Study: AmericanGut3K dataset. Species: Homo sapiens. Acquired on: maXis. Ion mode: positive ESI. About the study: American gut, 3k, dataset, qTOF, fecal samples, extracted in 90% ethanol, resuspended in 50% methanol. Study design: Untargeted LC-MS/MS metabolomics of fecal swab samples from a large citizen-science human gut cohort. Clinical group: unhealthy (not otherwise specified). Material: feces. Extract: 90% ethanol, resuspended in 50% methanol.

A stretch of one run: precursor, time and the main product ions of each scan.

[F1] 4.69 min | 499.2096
[497.374,100]
[497.275,6]
[439.182,8]
[419.258,7]
[419.229,7]
[358.280,6]
[357.275,9]
[249.189,8]
[235.179,6]
[223.175,7]
[214.135,6]
[211.147,6]
[184.076,36]
[183.092,6]
[170.095,6]
[151.077,6]
[144.931,7]
[142.938,34]

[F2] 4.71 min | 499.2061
[497.376,100]
[497.278,8]
[492.254,7]
[479.290,6]
[439.176,11]
[357.278,13]
[342.176,7]
[321.257,7]
[316.224,9]
[315.168,14]
[249.200,8]
[184.074,29]
[166.084,7]
[148.111,9]
[142.939,41]
[136.124,7]
[130.064,6]
[118.084,6]

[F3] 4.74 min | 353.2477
[353.250,100]
[335.235,36]
[259.174,42]
[245.152,32]
[233.159,36]
[211.144,32]
[185.131,47]
[171.116,64]
[167.105,37]
[161.133,44]
[159.115,88]
[147.117,76]
[145.101,96]
[133.099,41]
[131.083,74]
[121.100,41]
[119.086,59]
[105.069,48]

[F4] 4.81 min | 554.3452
[554.350,100]
[552.369,79]
[537.351,22]
[536.340,56]
[534.317,18]
[516.305,31]
[516.200,17]
[395.307,18]
[353.242,18]
[307.235,25]
[215.178,17]
[187.150,16]
[182.080,85]
[175.144,16]
[175.124,18]
[165.053,18]
[136.075,39]
[132.074,18]

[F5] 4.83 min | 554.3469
[554.346,100]
[552.340,58]
[538.340,17]
[537.341,31]
[536.333,42]
[534.330,23]
[519.333,28]
[518.328,25]
[516.319,17]
[500.328,17]
[335.238,28]
[317.220,21]
[255.210,15]
[182.078,15]
[169.102,18]
[166.084,18]
[136.075,19]
[120.077,24]

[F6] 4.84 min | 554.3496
[554.345,39]
[552.364,75]
[552.333,58]
[536.338,100]
[534.331,17]
[518.336,17]
[516.320,26]
[501.319,16]
[353.244,23]
[335.235,51]
[251.180,19]
[211.150,17]
[201.161,22]
[182.079,20]
[166.082,32]
[131.071,19]
[119.083,21]
[107.089,17]

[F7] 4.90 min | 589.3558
[589.353,100]
[587.350,3]
[531.359,6]
[508.322,2]
[490.355,2]
[488.347,3]
[468.243,2]
[425.355,2]
[357.282,3]
[344.170,2]
[343.162,6]
[303.171,18]
[301.154,6]
[181.100,2]
[180.102,17]
[131.070,3]
[124.076,2]
[116.078,2]

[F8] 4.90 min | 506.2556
[506.255,100]
[504.435,9]
[504.362,15]
[489.245,8]
[488.245,18]
[474.136,9]
[460.255,8]
[415.299,8]
[413.231,7]
[402.247,7]
[267.184,7]
[250.165,7]
[200.118,7]
[182.077,7]
[167.142,9]
[159.113,12]
[129.103,11]
[120.089,7]

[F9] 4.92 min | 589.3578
[589.352,100]
[587.338,6]
[587.311,7]
[586.375,7]
[586.045,11]
[531.344,10]
[513.239,8]
[488.278,6]
[487.203,6]
[394.286,6]
[344.184,10]
[303.173,13]
[301.167,7]
[197.041,7]
[195.066,7]
[180.100,21]
[177.113,7]
[131.071,6]

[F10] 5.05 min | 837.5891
[543.270,8]
[501.234,10]
[486.314,7]
[478.272,7]
[448.312,9]
[447.312,45]
[446.303,7]
[445.293,7]
[431.302,9]
[430.304,20]
[429.299,100]
[429.255,8]
[416.175,7]
[411.286,18]
[391.290,7]
[357.211,7]
[355.268,7]
[142.075,7]

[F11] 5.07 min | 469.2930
[469.291,100]
[467.314,8]
[467.268,10]
[467.229,12]
[454.335,22]
[435.299,7]
[431.317,8]
[413.293,8]
[411.306,8]
[379.300,15]
[352.311,7]
[253.196,8]
[240.176,8]
[200.005,8]
[185.137,12]
[173.136,9]
[171.117,8]
[135.115,8]

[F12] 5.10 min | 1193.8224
[996.677,3]
[996.177,4]
[805.551,3]
[804.548,13]
[804.046,4]
[803.544,25]
[800.533,3]
[608.406,4]
[447.243,4]
[431.276,3]
[415.274,3]
[414.270,27]
[413.266,100]
[408.310,4]
[392.290,4]
[391.284,10]
[373.274,11]
[355.263,8]
